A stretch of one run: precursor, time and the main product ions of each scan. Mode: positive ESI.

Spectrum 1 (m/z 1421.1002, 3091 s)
M/Z                 relative abundance
---------------------------------------
685.875             0.02
703.742             0.56
717.855             0.06
718.734             0.72
732.746             0.08
886.861             0.03
901.799             1.00

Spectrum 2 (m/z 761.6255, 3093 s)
M/Z                 relative abundance
---------------------------------------
184.133             0.90
281.298             0.03
336.776             0.07
430.357             0.04
482.361             0.05
505.954             0.03
524.737             0.03
576.666             1.00
577.286             0.07
621.038             0.28
622.050             0.04
649.964             0.04
679.870             0.05
703.031             0.05
703.864             0.04
725.930             0.06
733.380             0.04
743.927             0.09

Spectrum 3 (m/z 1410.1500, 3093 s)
M/Z                 relative abundance
---------------------------------------
125.000             0.06
184.073             1.00
185.077             0.21
186.077             0.12

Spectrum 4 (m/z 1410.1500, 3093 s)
M/Z                 relative abundance
---------------------------------------
687.892             0.03
703.831             0.41
704.841             0.90
705.810             1.00
706.793             0.66
707.811             0.07
718.832             0.03
719.943             0.04
886.941             0.15
887.942             0.61
888.934             0.89
889.899             0.63
890.924             0.15
1391.533            0.02

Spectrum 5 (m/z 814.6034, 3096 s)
M/Z                 relative abundance
---------------------------------------
184.221             0.19
508.440             0.02
536.571             0.02
552.853             0.02
614.558             0.02
627.908             0.09
628.964             0.18
629.765             1.00
630.481             0.04
756.750             0.07
758.740             0.03
796.859             0.18

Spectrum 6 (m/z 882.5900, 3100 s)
M/Z                 relative abundance
---------------------------------------
576.730             0.29
577.754             0.40
601.004             0.24
603.825             0.25
621.977             0.23
627.892             0.31
697.768             0.22
713.810             0.21
715.678             0.27
720.619             0.20
771.052             0.30
822.841             0.19
824.286             0.27
847.854             0.27
864.348             0.53
865.028             1.00
865.804             0.21
873.969             0.33

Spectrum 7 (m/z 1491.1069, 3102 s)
M/Z                 relative abundance
---------------------------------------
703.881             0.60
704.840             0.40
730.770             0.16
731.692             0.29
734.828             0.17
745.866             0.16
746.908             0.15
756.798             0.13
757.875             0.15
758.765             0.16
760.881             0.42
761.927             0.15
786.824             0.56
787.838             0.69
788.896             0.78
969.960             0.66
971.022             1.00
971.948             0.67

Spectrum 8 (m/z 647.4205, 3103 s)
M/Z                 relative abundance
---------------------------------------
479.234             0.06
535.297             0.52
591.359             1.00
647.422             0.88

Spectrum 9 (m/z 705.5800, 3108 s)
M/Z                 relative abundance
---------------------------------------
125.000             0.02
184.073             1.00
185.077             0.24
186.077             0.11

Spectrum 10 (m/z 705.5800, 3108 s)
M/Z                 relative abundance
---------------------------------------
184.168             1.00
185.173             0.28
186.201             0.08
686.836             0.07
687.795             0.13

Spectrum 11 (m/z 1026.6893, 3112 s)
M/Z                 relative abundance
---------------------------------------
522.711             0.20
540.695             1.00
541.734             0.04
702.759             0.22
864.806             0.55
1008.971            0.05

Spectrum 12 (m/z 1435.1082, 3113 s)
M/Z                 relative abundance
---------------------------------------
704.826             0.03
706.766             1.00
707.750             0.30
720.832             0.14
721.778             0.05
730.781             0.99
731.785             0.44
732.742             0.05
744.809             0.15
745.775             0.06
889.907             0.04
890.955             0.02
913.837             0.07
914.943             0.06
915.907             0.04
916.991             0.03
1377.367            0.04
1378.363            0.04

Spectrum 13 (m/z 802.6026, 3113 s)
M/Z                 relative abundance
---------------------------------------
184.115             1.00
185.064             0.08
504.486             0.04
603.700             0.85
617.803             0.25
619.721             0.08
641.163             0.04
647.856             0.09
683.653             0.05
690.847             0.07
743.065             0.12
743.826             0.47
744.892             0.07
766.938             0.07
768.879             0.10
770.954             0.05
784.849             0.58
785.937             0.09

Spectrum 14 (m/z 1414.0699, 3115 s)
M/Z                 relative abundance
---------------------------------------
706.774             0.95
707.745             1.00
708.739             0.21
720.765             0.14
721.749             0.16
722.733             0.03
889.808             0.05
890.841             0.08
891.916             0.03
1354.356            0.04
1355.343            0.02

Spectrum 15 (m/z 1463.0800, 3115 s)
M/Z                 relative abundance
---------------------------------------
706.717             0.89
707.708             0.29
720.712             0.13
721.792             0.04
730.752             0.06
731.745             0.09
732.731             0.06
756.748             1.00
757.735             0.40
758.642             0.03
770.750             0.15
771.763             0.06
889.855             0.05
939.867             0.05
940.932             0.03
942.030             0.03
1403.333            0.04
1404.419            0.04

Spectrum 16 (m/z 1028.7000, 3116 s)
M/Z                 relative abundance
---------------------------------------
522.879             0.13
523.789             0.19
524.792             0.16
540.763             0.49
541.751             0.97
542.749             1.00
543.819             0.02
702.153             0.03
702.882             0.09
703.803             0.26
704.838             0.33
828.083             0.02
865.025             0.09
865.870             0.26
866.934             0.62
916.179             0.05
1011.051            0.20
1011.951            0.04

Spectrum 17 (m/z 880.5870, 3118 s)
M/Z                 relative abundance
---------------------------------------
360.341             0.11
556.785             1.00
557.785             0.10
601.809             0.19
603.874             0.21
620.838             0.26
648.753             0.11
695.844             0.11
728.809             0.09
731.920             0.12
742.677             0.11
767.924             0.12
782.946             0.10
821.099             0.09
848.977             0.22
861.296             0.10
862.718             0.36
863.764             0.32

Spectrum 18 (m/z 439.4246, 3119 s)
M/Z                 relative abundance
---------------------------------------
98.114              0.04
115.125             1.00
140.155             0.06
153.170             0.13
171.205             0.63
171.923             0.03
185.229             0.65
200.229             0.35
201.055             0.03
383.411             0.10
420.749             0.05

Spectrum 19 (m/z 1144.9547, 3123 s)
M/Z                 relative abundance
---------------------------------------
633.555             0.28
690.380             0.69
706.654             0.89
723.888             0.31
777.457             0.36
832.789             0.56
858.684             0.28
1006.659            0.61
1026.356            0.31
1032.562            0.70
1069.068            0.50
1083.350            0.27
1084.788            0.97
1088.669            0.40
1094.325            0.35
1113.081            0.66
1127.221            0.51
1128.304            1.00

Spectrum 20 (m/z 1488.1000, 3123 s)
M/Z                 relative abundance
---------------------------------------
706.724             0.74
720.836             0.08
730.756             0.07
731.828             0.07
756.848             0.05
757.806             0.07
781.940             0.05
782.817             1.00
784.062             0.02
796.811             0.14
889.810             0.04
965.953             0.06
1429.478            0.03

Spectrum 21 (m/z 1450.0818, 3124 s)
M/Z                 relative abundance
---------------------------------------
706.788             0.84
707.786             0.32
720.825             0.11
721.869             0.05
744.811             1.00
745.803             0.41
758.818             0.14
759.870             0.06
889.984             0.06
927.852             0.04
928.863             0.03
1391.417            0.04
1392.455            0.03

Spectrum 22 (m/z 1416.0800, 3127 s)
M/Z                 relative abundance
---------------------------------------
98.984              0.03
125.000             0.08
184.073             1.00
185.077             0.22
186.077             0.11

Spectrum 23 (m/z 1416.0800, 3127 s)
M/Z                 relative abundance
---------------------------------------
706.768             0.41
707.764             0.96
708.749             1.00
709.742             0.52
710.785             0.06
720.785             0.06
721.744             0.14
722.760             0.16
723.759             0.09
890.878             0.05
891.838             0.06
892.811             0.04
1356.380            0.06

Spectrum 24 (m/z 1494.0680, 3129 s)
M/Z                 relative abundance
---------------------------------------
706.113             0.11
706.818             1.00
707.845             0.74
708.763             0.27
709.862             0.17
710.752             0.10
720.960             0.10
782.815             0.15
785.925             0.17
786.810             0.83
787.904             0.95
788.819             0.84
800.828             0.11
803.049             0.14
913.823             0.12
1330.623            0.25
1458.504            0.11
1475.464            0.22

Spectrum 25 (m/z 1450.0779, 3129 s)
M/Z                 relative abundance
---------------------------------------
706.716             0.84
707.370             0.03
720.838             0.11
744.750             1.00
758.788             0.16
889.872             0.05
927.926             0.06
1391.417            0.06

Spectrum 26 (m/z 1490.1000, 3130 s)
M/Z                 relative abundance
---------------------------------------
706.757             0.69
707.742             0.74
708.734             0.15
720.766             0.11
721.769             0.10
722.742             0.03
782.836             0.84
783.790             1.00
784.780             0.26
796.828             0.13
797.801             0.15
798.772             0.03
889.834             0.05
890.844             0.05
965.855             0.05
966.873             0.06
1430.379            0.09
1431.549            0.03

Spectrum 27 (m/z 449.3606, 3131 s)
M/Z                 relative abundance
---------------------------------------
163.210             0.47
179.225             0.58
193.216             0.29
291.348             0.28
379.666             0.30
391.724             1.00
403.693             0.57
407.726             0.25
414.442             0.25
419.704             0.27
430.697             0.83
433.371             0.70

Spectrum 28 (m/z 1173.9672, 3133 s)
M/Z                 relative abundance
---------------------------------------
294.224             0.18
468.720             0.17
478.671             0.13
518.602             0.13
651.704             0.25
706.984             1.00
814.871             0.19
1000.349            0.23
1032.885            0.15
1035.142            0.16
1053.204            0.15
1062.132            0.50
1115.554            0.27
1131.477            0.17
1138.227            0.33
1156.350            0.21
1157.077            0.32
1159.359            0.16

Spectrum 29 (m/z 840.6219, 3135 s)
M/Z                 relative abundance
---------------------------------------
184.072             0.31
475.667             0.04
554.826             0.04
603.702             0.04
653.782             0.11
654.744             0.12
655.722             1.00
656.709             0.04
699.830             0.04
707.750             0.23
708.730             0.13
709.785             0.42
728.929             0.07
781.040             0.05
781.920             0.04
782.907             0.19
804.838             0.05
822.944             0.29

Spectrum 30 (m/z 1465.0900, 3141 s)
M/Z                 relative abundance
---------------------------------------
706.752             0.59
707.760             0.88
708.753             0.57
709.778             0.08
720.794             0.08
721.794             0.13
722.817             0.09
756.802             0.54
757.786             1.00
758.782             0.73
759.787             0.14
770.765             0.08
771.832             0.14
772.817             0.12
890.882             0.07
940.885             0.06
941.941             0.06
1405.389            0.12

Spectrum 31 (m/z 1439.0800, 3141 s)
M/Z                 relative abundance
---------------------------------------
706.792             0.87
707.773             0.47
708.770             0.16
720.783             0.12
721.791             0.07
722.780             0.03
730.785             0.12
731.806             0.26
732.799             1.00
733.794             0.32
745.842             0.04
746.815             0.16
747.801             0.06
889.804             0.05
915.904             0.07
916.854             0.03
1379.385            0.04
1380.362            0.05

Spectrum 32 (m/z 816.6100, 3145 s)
M/Z                 relative abundance
---------------------------------------
184.178             0.29
561.813             0.03
629.791             0.14
630.787             0.18
631.766             1.00
731.803             0.03
798.843             0.10

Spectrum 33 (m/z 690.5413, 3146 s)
M/Z                 relative abundance
---------------------------------------
184.125             1.00
184.953             0.13
185.951             0.03
547.696             0.02
548.719             0.06
549.702             0.19
672.772             0.04

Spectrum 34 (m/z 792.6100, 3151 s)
M/Z                 relative abundance
---------------------------------------
184.110             0.17
417.744             0.05
424.510             0.07
522.666             0.05
573.818             0.06
604.826             0.09
605.781             0.54
606.768             0.27
607.749             1.00
609.743             0.07
647.696             0.11
651.717             0.12
707.741             0.20
732.855             0.07
733.820             0.24
734.815             0.10
774.831             0.49
776.078             0.05

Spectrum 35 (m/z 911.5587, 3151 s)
M/Z                 relative abundance
---------------------------------------
283.108             0.53
629.746             0.27
650.776             0.06
651.739             1.00
669.857             0.07
893.952             0.03

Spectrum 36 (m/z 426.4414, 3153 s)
M/Z                 relative abundance
---------------------------------------
148.991             0.05
300.325             0.08
340.729             0.06
354.369             0.06
370.408             0.07
384.741             0.05
390.479             0.05
396.418             0.14
408.419             1.00

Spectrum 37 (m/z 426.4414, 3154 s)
M/Z                 relative abundance
---------------------------------------
102.089             0.13
142.186             0.13
194.947             0.11
258.327             0.18
296.687             0.11
299.135             0.15
312.251             0.13
313.350             0.10
327.662             0.11
353.377             0.12
367.353             0.13
369.407             0.23
371.389             0.18
380.868             0.30
383.188             0.17
384.354             0.39
396.682             1.00
398.669             0.32

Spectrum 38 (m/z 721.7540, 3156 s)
M/Z                 relative abundance
---------------------------------------
184.073             1.00
185.077             0.16
186.078             0.11
198.088             0.04
245.155             0.03
368.389             0.08

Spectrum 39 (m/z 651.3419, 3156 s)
M/Z                 relative abundance
---------------------------------------
295.341             0.68
322.085             0.32
593.673             0.04
594.600             0.07
595.583             0.13
632.975             0.09
634.369             1.00

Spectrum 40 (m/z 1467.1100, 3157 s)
M/Z                 relative abundance
---------------------------------------
732.776             0.54
733.800             1.00
734.754             0.65
735.729             0.10
746.797             0.09
747.795             0.17
748.830             0.10
915.877             0.02
916.864             0.06
917.847             0.05
1407.430            0.05
1408.441            0.02

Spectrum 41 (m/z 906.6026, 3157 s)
M/Z                 relative abundance
---------------------------------------
287.139             0.66
429.328             0.25
508.385             0.14
576.958             0.13
607.751             0.13
609.776             0.18
639.881             0.14
643.733             0.18
794.060             0.21
794.916             0.19
847.119             0.23
853.997             0.15
871.010             0.21
872.232             0.16
874.943             0.23
888.035             0.20
888.925             1.00
897.906             0.15

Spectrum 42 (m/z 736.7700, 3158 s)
M/Z                 relative abundance
---------------------------------------
184.073             1.00
185.077             0.42
186.077             0.46
187.081             0.12
188.082             0.02

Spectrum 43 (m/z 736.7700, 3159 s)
M/Z                 relative abundance
---------------------------------------
184.167             1.00
185.149             0.59
186.200             0.60
187.195             0.17
188.125             0.05
368.675             0.11
551.818             0.04
595.840             0.15
693.751             0.03
718.861             0.03
719.960             0.02

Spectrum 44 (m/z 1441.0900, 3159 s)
M/Z                 relative abundance
---------------------------------------
706.820             0.51
707.814             0.90
708.800             0.59
709.818             0.09
720.808             0.07
721.880             0.13
722.877             0.09
732.821             0.52
733.821             1.00
734.811             0.66
735.769             0.13
746.816             0.08
747.826             0.13
748.815             0.11
891.886             0.05
916.946             0.05
917.972             0.05
1381.503            0.11

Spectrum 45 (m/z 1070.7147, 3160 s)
M/Z                 relative abundance
---------------------------------------
498.569             0.08
566.768             0.14
584.711             1.00
585.857             0.03
746.781             0.22
756.835             0.06
757.865             0.08
907.234             0.05
908.797             0.47
909.587             0.02
912.961             0.03
928.962             0.03
1052.986            0.07

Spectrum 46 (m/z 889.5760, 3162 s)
M/Z                 relative abundance
---------------------------------------
583.619             0.06
605.647             0.06
629.781             1.00
647.950             0.06
670.795             0.04
705.090             0.05
706.907             0.14
733.172             0.03
733.925             0.04
756.932             0.04
757.889             0.05
758.864             0.19
760.336             0.05
830.055             0.04
844.517             0.05
857.944             0.06
871.317             0.04
872.060             0.22

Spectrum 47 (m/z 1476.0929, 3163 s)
M/Z                 relative abundance
---------------------------------------
706.889             0.03
732.782             1.00
733.847             0.04
743.776             0.04
744.788             0.97
745.514             0.04
746.796             0.13
758.819             0.16
770.784             0.03
915.943             0.06
927.842             0.07
1417.562            0.06

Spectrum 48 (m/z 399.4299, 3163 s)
M/Z                 relative abundance
---------------------------------------
107.139             0.03
129.117             0.04
217.268             0.04
238.205             0.03
239.290             0.03
256.156             0.03
271.342             0.06
281.266             0.07
287.310             0.08
299.292             1.00
300.301             0.08
311.384             0.09
321.265             0.03
339.317             0.06
340.340             0.03
353.381             0.05
358.389             0.03
372.898             0.03

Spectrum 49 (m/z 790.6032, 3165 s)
M/Z                 relative abundance
---------------------------------------
184.172             0.14
603.835             0.11
604.869             0.14
605.765             0.99
606.697             0.05
731.959             0.03
732.818             1.00
733.738             0.02
772.916             0.03
773.969             0.02

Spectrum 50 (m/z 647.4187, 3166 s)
M/Z                 relative abundance
---------------------------------------
479.234             0.13
535.297             0.81
591.359             1.00
647.422             0.60

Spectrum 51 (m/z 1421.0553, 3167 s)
M/Z                 relative abundance
---------------------------------------
688.745             0.88
689.816             0.52
702.765             0.17
706.590             0.08
714.883             0.09
729.763             0.03
732.828             1.00
733.841             0.58
746.818             0.22
747.971             0.08
871.755             0.08
872.846             0.05
890.039             0.03
899.138             0.03
915.899             0.11
1253.174            0.03
1361.626            0.06
1362.402            0.04

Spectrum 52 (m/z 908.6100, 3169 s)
M/Z                 relative abundance
---------------------------------------
364.373             0.09
423.443             0.08
429.403             0.13
520.112             0.09
541.564             0.12
576.940             0.10
584.819             1.00
585.648             0.13
603.738             0.39
627.907             0.08
666.830             0.08
722.839             0.15
732.850             0.18
797.003             0.16
848.924             0.10
863.941             0.08
891.039             0.27
891.945             0.43

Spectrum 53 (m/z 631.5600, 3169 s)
M/Z                 relative abundance
---------------------------------------
135.180             0.09
159.184             0.14
161.199             0.10
165.214             0.07
175.144             0.10
190.241             0.09
204.233             0.07
262.327             0.07
269.339             0.10
272.329             0.36
291.316             0.10
345.406             0.69
346.422             1.00
539.735             0.11
556.797             0.10
557.750             0.17
575.719             0.26
613.794             0.60

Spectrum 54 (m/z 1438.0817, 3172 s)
M/Z                 relative abundance
---------------------------------------
704.924             0.02
706.082             0.06
706.761             0.87
720.741             0.14
732.743             1.00
733.788             0.04
746.777             0.16
889.935             0.06
915.887             0.08
1379.395            0.05

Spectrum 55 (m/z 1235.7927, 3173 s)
M/Z                 relative abundance
---------------------------------------
504.755             0.35
603.850             0.19
751.448             0.32
894.867             0.29
922.632             0.34
952.142             0.27
1011.100            0.28
1043.997            0.52
1082.109            0.30
1095.451            0.38
1108.134            0.28
1123.219            0.24
1124.293            1.00
1125.599            0.26
1132.372            0.30
1170.632            0.21
1179.204            0.45
1192.179            0.41

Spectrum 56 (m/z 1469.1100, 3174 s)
M/Z                 relative abundance
---------------------------------------
732.804             0.24
733.820             0.71
734.797             1.00
735.808             0.80
736.798             0.32
737.784             0.04
746.763             0.03
747.817             0.10
748.828             0.14
749.827             0.12
750.825             0.04
916.913             0.03
917.878             0.05
918.901             0.06
919.926             0.03
1409.437            0.07

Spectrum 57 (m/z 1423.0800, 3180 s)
M/Z                 relative abundance
---------------------------------------
690.732             1.00
691.769             0.33
704.776             0.11
705.757             0.04
732.757             0.58
733.768             0.28
746.779             0.13
747.864             0.06
873.862             0.03
915.961             0.07
916.878             0.05
1363.425            0.03
1364.388            0.04

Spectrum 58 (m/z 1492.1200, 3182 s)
M/Z                 relative abundance
---------------------------------------
732.791             0.83
733.768             0.88
734.771             0.20
746.793             0.12
747.780             0.13
757.830             0.05
758.802             0.83
759.793             1.00
760.795             0.30
772.786             0.13
773.827             0.14
774.783             0.05
915.917             0.04
916.891             0.06
941.882             0.05
942.858             0.06
1432.445            0.08
1433.455            0.04

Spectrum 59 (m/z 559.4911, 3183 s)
M/Z                 relative abundance
---------------------------------------
448.282             0.74
472.697             0.04
475.651             0.04
487.658             0.35
501.672             0.03
502.747             0.07
503.606             0.12
540.731             0.08
541.765             0.24
542.693             0.06
544.683             1.00
545.626             0.05

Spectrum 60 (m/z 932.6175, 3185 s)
M/Z                 relative abundance
---------------------------------------
304.844             0.10
344.315             0.12
603.832             0.21
619.503             0.11
671.861             0.11
672.828             0.13
732.933             0.19
733.904             0.14
749.912             0.12
772.527             0.16
781.544             0.10
820.039             0.15
821.034             0.11
874.985             0.19
877.476             0.12
907.769             0.15
914.865             1.00
915.920             0.13

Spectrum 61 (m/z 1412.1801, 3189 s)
M/Z                 relative abundance
---------------------------------------
705.830             0.88
706.818             1.00
707.785             0.28
719.854             0.02
720.844             0.05
888.878             0.37
889.892             0.64
890.899             0.21

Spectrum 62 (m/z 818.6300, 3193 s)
M/Z                 relative abundance
---------------------------------------
184.230             0.41
185.223             0.12
518.600             0.21
559.837             0.12
573.635             0.20
631.936             0.20
632.872             0.24
633.867             0.50
732.875             0.30
733.858             1.00
747.965             0.16
758.765             0.19
759.974             0.39
760.846             0.67
780.868             0.12
800.939             0.60
801.859             0.19
818.636             0.45

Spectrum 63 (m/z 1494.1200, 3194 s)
M/Z                 relative abundance
---------------------------------------
732.812             0.39
733.844             0.91
734.821             0.93
735.818             0.41
736.797             0.08
747.835             0.15
748.916             0.13
749.867             0.07
758.841             0.39
759.854             0.91
760.849             1.00
761.834             0.52
773.881             0.15
774.876             0.16
775.897             0.08
943.003             0.07
943.992             0.07
1434.497            0.13

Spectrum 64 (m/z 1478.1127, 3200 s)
M/Z                 relative abundance
---------------------------------------
718.833             0.03
719.948             0.05
720.813             0.89
732.742             0.07
733.832             0.08
734.827             0.15
744.846             0.06
745.822             0.08
746.890             0.05
758.780             1.00
759.839             0.05
772.782             0.17
903.970             0.03
941.899             0.07
1419.489            0.05

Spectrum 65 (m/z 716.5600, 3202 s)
M/Z                 relative abundance
---------------------------------------
184.105             1.00
184.937             0.05
573.690             0.07
574.672             0.45
575.674             0.49
698.828             0.02

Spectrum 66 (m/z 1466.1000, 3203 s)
M/Z                 relative abundance
---------------------------------------
705.782             0.03
706.839             0.07
707.803             0.06
732.795             0.94
733.779             1.00
734.770             0.23
746.810             0.14
747.811             0.15
748.927             0.03
758.815             0.07
759.832             0.12
760.813             0.06
915.902             0.04
916.904             0.07
941.942             0.03
942.911             0.07
943.927             0.07
1406.455            0.05

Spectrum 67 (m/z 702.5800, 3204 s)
M/Z                 relative abundance
---------------------------------------
184.206             0.07
364.400             0.03
520.752             0.03
521.757             0.06
522.767             0.12
539.917             0.02
540.798             0.06
561.705             0.16
683.153             0.03
684.756             1.00
685.806             0.05

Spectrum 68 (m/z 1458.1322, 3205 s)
M/Z                 relative abundance
---------------------------------------
308.219             0.09
571.707             0.18
668.768             0.42
700.695             0.12
701.813             0.07
717.901             0.08
726.872             0.19
727.751             0.93
732.975             0.09
733.710             0.08
754.884             0.75
758.829             0.08
882.940             0.42
883.911             1.00
884.738             0.53
885.823             0.11
1015.770            0.09
1442.460            0.14

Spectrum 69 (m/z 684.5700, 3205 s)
M/Z                 relative abundance
---------------------------------------
252.268             0.09
253.272             0.08
264.268             1.00
265.272             1.00
266.275             0.28
282.279             0.08
283.282             0.09
491.500             0.04
492.505             0.04
502.498             0.03
503.501             0.07
504.505             0.10
505.516             0.05
506.520             0.07
521.512             0.07
522.515             0.09
628.458             0.03
684.573             0.16

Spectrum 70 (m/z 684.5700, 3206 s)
M/Z                 relative abundance
---------------------------------------
429.277             0.04
445.495             0.02
491.699             0.04
502.757             0.28
503.706             1.00
504.685             0.47
505.685             0.16
506.701             0.07
520.689             0.08
521.683             0.31
522.685             0.14
627.647             0.04
628.651             0.04

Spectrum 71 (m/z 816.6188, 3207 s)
M/Z                 relative abundance
---------------------------------------
184.194             0.26
184.910             0.02
629.788             0.16
630.840             0.17
631.763             1.00
756.938             0.02
758.905             0.39
798.920             0.10

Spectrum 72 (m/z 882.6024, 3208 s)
M/Z                 relative abundance
---------------------------------------
308.237             1.00
530.766             0.11
543.484             0.16
559.764             0.22
561.727             0.18
589.953             0.13
603.850             0.22
606.340             0.11
632.629             0.10
696.963             0.46
697.867             0.13
741.331             0.12
771.035             0.12
822.842             0.15
824.838             0.18
865.046             0.60
865.891             0.19
873.629             0.13

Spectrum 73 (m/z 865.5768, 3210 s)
M/Z                 relative abundance
---------------------------------------
605.776             0.07
680.763             0.07
732.778             0.13
733.844             0.37
734.831             1.00
735.947             0.02

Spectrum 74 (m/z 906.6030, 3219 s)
M/Z                 relative abundance
---------------------------------------
209.093             0.16
565.845             0.19
626.491             0.07
627.933             0.06
629.851             0.80
646.924             0.10
682.119             0.07
707.470             0.09
711.830             0.06
761.836             0.24
768.576             0.10
770.634             0.08
793.957             0.29
846.944             0.12
863.958             0.16
887.821             0.39
888.890             1.00
890.009             0.69

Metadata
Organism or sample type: Homo sapiens
Acquired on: LTQ Orbitrap Velos
Sample: time: 48 h; treatment: icMERS-CoV infection; material: primary human airway epithelial cells; method: lipidomics LC-MS/MS positive mode, HSS T3 column, LTQ Orbitrap Velos
Project: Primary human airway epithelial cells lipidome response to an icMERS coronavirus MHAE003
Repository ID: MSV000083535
